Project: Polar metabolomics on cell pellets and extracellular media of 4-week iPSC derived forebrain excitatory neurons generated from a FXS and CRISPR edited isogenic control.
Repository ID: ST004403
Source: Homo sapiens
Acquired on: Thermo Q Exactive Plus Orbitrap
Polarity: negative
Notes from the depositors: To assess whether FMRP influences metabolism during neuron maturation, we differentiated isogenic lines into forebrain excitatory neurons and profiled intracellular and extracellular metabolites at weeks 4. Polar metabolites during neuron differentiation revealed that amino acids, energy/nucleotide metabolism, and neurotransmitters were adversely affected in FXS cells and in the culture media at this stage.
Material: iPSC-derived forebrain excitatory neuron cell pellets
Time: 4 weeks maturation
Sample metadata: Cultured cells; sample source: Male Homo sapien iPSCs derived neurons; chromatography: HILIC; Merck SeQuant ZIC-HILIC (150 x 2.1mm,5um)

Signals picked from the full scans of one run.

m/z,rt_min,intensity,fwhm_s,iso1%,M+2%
106.040,6.71,8.5e6,14,-,-
132.056,6.71,2.1e6,29,-,-
91.029,6.71,1.2e6,30,-,-
131.035,6.71,1.2e6,7,-,-
134.035,6.71,7.7e5,14,-,-
150.066,6.71,5.6e5,29,-,-
253.087,6.78,5.3e5,23,10,2
136.051,7.07,5.6e5,14,-,-
270.946,7.09,1.5e6,8,6,96
96.968,7.09,8.1e5,6,-,-
99.007,7.14,1.9e6,13,4,-
80.915,7.14,1.2e6,14,-,-
78.918,7.14,9.9e5,13,-,-
135.029,7.16,6.6e6,9,5,-
165.040,7.16,1.0e6,12,-,-
260.998,7.16,7.9e5,6,5,98
245.043,7.19,1.9e6,13,6,-
89.023,7.19,1.6e6,9,-,-
98.966,7.24,2.0e6,9,-,-
112.039,7.24,6.6e5,47,-,-
80.964,7.24,5.9e5,106,-,-
285.046,7.24,6.9e6,16,5,3
284.049,7.24,1.8e6,16,-,-
94.924,7.26,1.8e6,10,-,-
92.927,7.28,2.8e6,10,-,-
220.101,7.31,9.9e5,13,-,-
96.968,7.33,7.1e6,16,1,37
89.023,7.33,2.0e6,9,-,-
132.885,7.33,1.3e6,13,-,-
87.007,7.33,7.0e5,16,-,-
130.888,7.36,3.3e6,13,-,-
128.034,7.36,3.0e6,9,-,-
128.891,7.36,2.8e6,13,14,-
92.927,7.36,2.7e6,6,-,-
94.924,7.36,1.9e6,7,-,-
198.954,7.36,7.2e5,13,-,-
246.057,7.36,5.6e5,13,7,-
208.934,7.38,3.2e6,19,-,-
207.068,7.38,2.0e6,14,10,9
286.912,7.38,1.9e6,13,-,-
232.924,7.38,1.7e6,13,-,-
210.931,7.38,1.3e6,9,-,-
176.056,7.38,1.2e6,9,-,-
363.023,7.38,9.3e5,16,-,-
112.984,7.38,7.7e5,16,-,-
288.909,7.38,7.6e5,13,-,-
172.957,7.38,6.2e5,14,-,-
312.909,7.38,5.7e5,16,25,39
217.048,7.40,5.0e7,16,7,34
181.071,7.40,8.1e6,19,6,1
308.099,7.40,3.3e6,9,12,3
290.088,7.40,2.8e6,7,12,2
326.065,7.40,1.2e6,7,12,32
119.034,7.40,6.3e5,19,-,-
105.018,7.40,5.3e5,20,-,-
128.034,7.43,2.9e6,13,-,-
99.007,7.43,2.2e6,11,5,-
117.018,7.43,1.9e6,19,5,-
226.012,7.43,1.6e6,10,7,32
208.985,7.43,1.5e6,33,7,33
142.050,7.43,1.2e6,27,9,-
85.028,7.43,6.3e5,31,-,-
112.039,7.43,6.2e5,31,8,-
160.841,7.43,5.7e5,26,-,-
112.987,7.43,5.4e5,23,-,-
226.996,7.43,2.0e7,11,7,34
371.137,7.43,1.1e6,8,14,4
89.023,7.45,2.2e6,10,4,-
111.008,7.45,1.3e6,42,6,-
195.810,7.45,5.3e5,9,-,-
106.040,7.48,5.5e6,13,-,-
197.807,7.48,6.9e5,9,-,-
131.035,7.48,5.6e5,7,-,-
176.009,7.52,6.6e5,13,-,-
130.050,7.55,9.6e5,7,-,-
215.032,7.55,7.7e5,17,-,-
91.029,7.55,7.2e5,17,-,-
74.023,7.57,7.2e6,9,-,-
106.040,7.57,4.2e6,41,-,-
83.024,7.57,1.3e6,21,-,-
109.040,7.57,1.2e6,7,-,-
131.035,7.57,5.3e5,7,-,-
308.116,7.58,8.1e5,13,14,1
300.130,7.59,2.8e6,13,-,-
118.045,7.59,6.0e5,7,-,-
237.124,7.59,6.0e5,39,16,-
259.091,7.60,2.8e6,10,9,1
195.050,7.62,2.0e7,10,7,1
147.029,7.62,7.7e5,66,-,-
322.095,7.62,5.9e5,8,10,2
75.007,7.62,5.3e5,70,-,-
118.050,7.64,1.1e8,13,4,1
88.039,7.64,5.0e6,6,-,-
142.998,7.64,4.5e6,30,6,-
173.008,7.64,3.9e6,27,6,-
310.078,7.64,3.1e6,14,11,3
165.040,7.64,1.7e6,13,6,-
245.095,7.64,1.5e6,9,9,-
72.008,7.64,1.5e6,11,-,-
375.154,7.64,1.1e6,11,13,3
298.115,7.64,7.7e5,13,11,-
139.983,7.67,8.1e6,14,2,9
87.007,7.67,6.8e5,11,-,-
309.094,7.67,5.2e5,14,-,-
292.068,7.67,2.5e6,13,-,-
271.103,7.69,1.1e6,10,10,-
91.029,7.69,7.2e5,13,-,-
88.039,7.71,1.1e7,4,-,-
175.024,7.71,1.5e6,9,-,-
202.072,7.71,1.2e6,13,9,-
158.045,7.71,5.2e5,7,-,-
283.114,7.76,9.7e5,13,10,-
88.039,7.81,1.7e7,7,3,-
130.050,7.81,5.0e6,17,5,-
130.061,7.81,4.9e6,16,5,-
387.165,7.83,2.5e6,13,12,-
256.096,7.83,2.4e6,18,-,-
87.044,7.83,7.7e5,27,7,75
226.048,7.83,5.8e5,15,8,6
171.006,7.86,9.3e6,18,3,-
154.061,7.86,9.1e6,21,7,-
318.096,7.86,4.8e6,18,10,2
197.021,7.86,1.8e6,18,6,-
121.028,7.88,7.3e5,43,-,-
165.018,7.88,6.9e5,21,-,-
319.079,7.88,7.5e5,11,15,1
112.050,7.90,8.1e6,20,4,-
87.007,7.90,1.0e6,10,-,-
402.165,7.91,8.0e5,10,16,2
145.061,7.93,3.7e7,21,0,-
88.039,7.93,1.2e7,7,-,-
188.056,7.93,7.9e6,34,8,-
161.045,7.93,7.3e6,31,6,1
127.050,7.93,2.9e6,21,6,-
146.064,7.93,2.1e6,17,-,-
89.023,7.93,1.7e6,11,-,-
131.045,7.93,1.7e6,6,-,-
193.035,7.93,1.1e6,14,7,-
101.023,7.93,7.3e5,114,-,-
99.044,7.93,6.5e5,31,-,-
175.024,7.95,2.5e7,11,7,1
115.003,7.95,1.0e6,13,-,-
174.016,7.95,8.3e5,13,17,-
113.034,7.95,5.8e5,6,-,-
381.111,7.95,5.3e5,9,11,3
124.006,8.00,1.1e7,13,2,5
131.045,8.00,3.6e6,23,5,-
108.011,8.00,1.5e6,16,-,-
450.129,8.05,5.8e5,13,24,4
466.124,8.07,3.0e6,10,18,4
114.018,8.07,5.9e5,13,-,-
130.086,8.09,4.0e6,13,-,-
540.055,8.09,1.2e6,31,-,-
487.179,8.09,9.7e5,13,17,-
91.029,8.09,6.6e5,17,-,-
121.040,8.09,6.2e5,34,-,-
662.103,8.12,1.3e6,31,23,6
341.109,8.14,4.1e6,15,14,-
488.163,8.14,1.5e6,10,20,4
146.064,8.16,1.1e6,7,-,-
78.958,8.16,5.5e5,6,-,-
89.023,8.19,1.8e6,10,-,-
109.039,8.19,1.7e6,9,-,-
96.968,8.19,1.6e6,9,-,-
74.023,8.19,1.1e6,11,-,-
104.034,8.19,9.8e5,6,-,-
112.039,8.19,6.3e5,6,-,-
156.029,8.19,5.6e5,9,-,-
130.086,8.21,3.6e6,6,-,-
174.032,8.23,6.3e5,10,-,-
78.958,8.26,1.1e6,6,-,-
106.040,8.28,4.6e6,6,-,-
114.055,8.28,1.9e6,21,-,-
112.039,8.28,7.8e5,6,-,-
101.023,8.31,8.1e5,35,-,-
114.018,8.33,2.3e6,13,-,-
315.081,8.33,5.3e5,21,14,2
106.040,8.35,6.8e6,6,6,2
88.039,8.35,5.3e6,8,-,-
83.024,8.35,2.7e6,6,-,-
109.039,8.35,2.3e6,7,8,-
145.051,8.35,1.8e6,6,-,-
115.002,8.35,1.3e6,11,-,-
91.029,8.35,1.2e6,7,-,-
132.056,8.35,1.2e6,11,-,-
122.035,8.35,9.7e5,7,-,-
92.024,8.35,8.7e5,10,-,-
134.035,8.35,7.9e5,6,-,-
131.035,8.35,7.9e5,6,-,-
82.028,8.35,7.8e5,63,-,-
163.061,8.35,7.2e5,7,-,-
136.051,8.35,7.0e5,10,-,-
81.044,8.35,6.2e5,20,-,-
82.040,8.35,5.8e5,6,-,-
110.035,8.35,5.6e5,6,-,-
157.051,8.35,5.6e5,10,-,-
108.019,8.35,5.4e5,6,-,-
130.040,8.35,5.4e5,8,-,-
171.067,8.35,5.3e5,10,-,-
133.051,8.35,5.3e5,10,-,-
